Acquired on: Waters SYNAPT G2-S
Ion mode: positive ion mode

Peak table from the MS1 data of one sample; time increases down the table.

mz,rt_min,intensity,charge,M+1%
327.234,11.16,3.3e2,-,-
499.356,11.16,3.0e2,-,-
332.330,11.17,3.2e2,-,-
518.202,11.17,2.7e2,-,-
429.037,11.17,2.4e2,-,-
622.796,11.17,3.2e2,-,-
355.289,11.17,2.3e2,-,-
1030.335,11.17,2.9e2,-,-
1034.379,11.18,4.2e2,-,-
350.255,11.18,3.8e2,-,-
1031.366,11.18,2.8e2,-,-
161.060,11.18,4.6e2,-,-
346.311,11.18,3.1e2,-,-
1028.326,11.19,4.9e2,-,-
411.277,11.19,3.7e2,-,-
373.308,11.19,2.3e2,-,-
301.286,11.19,4.1e2,-,-
321.241,11.19,2.7e2,-,-
369.244,11.20,3.7e2,-,-
124.025,11.21,2.7e2,-,-
194.117,11.23,3.9e2,-,-
187.126,11.24,2.4e2,-,-
769.132,11.24,3.5e2,-,-
283.263,11.24,3.4e2,-,-
790.558,11.24,3.2e2,-,-
510.687,11.25,5.4e2,-,-
372.331,11.25,4.9e2,-,-
428.033,11.25,4.7e2,-,-
1028.332,11.25,4.1e2,-,-
604.598,11.25,3.5e2,-,-
279.231,11.25,5.0e2,-,-
170.129,11.26,3.4e2,-,-
187.144,11.26,3.2e2,-,-
321.239,11.26,2.3e2,-,-
149.024,11.27,3.4e2,-,-
285.294,11.27,3.1e2,-,-
607.554,11.27,2.9e2,-,-
411.289,11.27,2.3e2,-,-
1007.336,11.28,2.8e2,-,-
129.103,11.28,2.5e2,-,-
517.699,11.28,4.7e2,1,50
1004.335,11.28,2.5e2,-,-
504.686,11.28,3.9e2,-,-
300.292,11.28,2.3e2,-,-
319.227,11.29,2.8e2,-,-
285.290,11.29,4.1e2,-,-
133.066,11.29,3.5e2,-,-
1034.387,11.29,4.2e2,1,52
341.094,11.29,4.0e2,-,-
301.074,11.29,3.3e2,-,-
385.066,11.30,3.9e2,-,-
241.236,11.30,3.4e2,-,-
355.150,11.30,2.9e2,-,-
515.678,11.30,5.2e2,2,38
111.092,11.30,4.4e2,-,-
1030.340,11.30,4.0e2,-,-
124.025,11.30,2.8e2,-,-
1020.372,11.30,2.5e2,-,-
327.236,11.30,2.3e2,-,-
523.258,11.31,4.0e2,-,-
1028.346,11.31,2.7e2,-,-
1031.359,11.31,3.0e2,-,-
183.194,11.31,2.6e2,-,-
343.227,11.31,2.8e2,-,-
124.088,11.32,4.2e2,-,-
241.237,11.32,2.4e2,-,-
149.061,11.32,3.4e2,-,-
622.791,11.32,2.5e2,2,117
1028.328,11.32,3.1e2,-,-
59.061,11.32,2.7e2,-,-
301.283,11.32,2.6e2,-,-
928.710,11.32,2.4e2,-,-
413.268,11.33,2.8e2,-,-
410.289,11.33,4.8e2,-,-
228.270,11.33,3.4e2,-,-
111.092,11.33,4.0e2,-,-
288.251,11.33,3.6e2,-,-
321.239,11.33,2.6e2,-,-
301.286,11.34,5.2e2,-,-
355.153,11.34,4.9e2,-,-
310.236,11.34,4.1e2,-,-
769.125,11.37,3.0e2,-,-
366.280,11.37,3.0e2,-,-
579.536,11.37,4.9e2,-,-
281.246,11.37,2.8e2,-,-
140.002,11.37,2.7e2,-,-
629.550,11.37,2.4e2,-,-
371.161,11.38,3.0e2,-,-
288.255,11.39,4.7e2,-,-
518.198,11.39,3.5e2,-,-
330.322,11.40,4.1e2,-,-
285.288,11.40,3.0e2,-,-
415.153,11.41,4.8e2,-,-
313.273,11.41,2.4e2,-,-
517.694,11.41,5.0e2,-,-
369.244,11.41,3.6e2,-,-
394.318,11.41,3.0e2,-,-
310.232,11.41,2.3e2,-,-
170.130,11.41,3.8e2,-,-
332.331,11.41,2.5e2,-,-
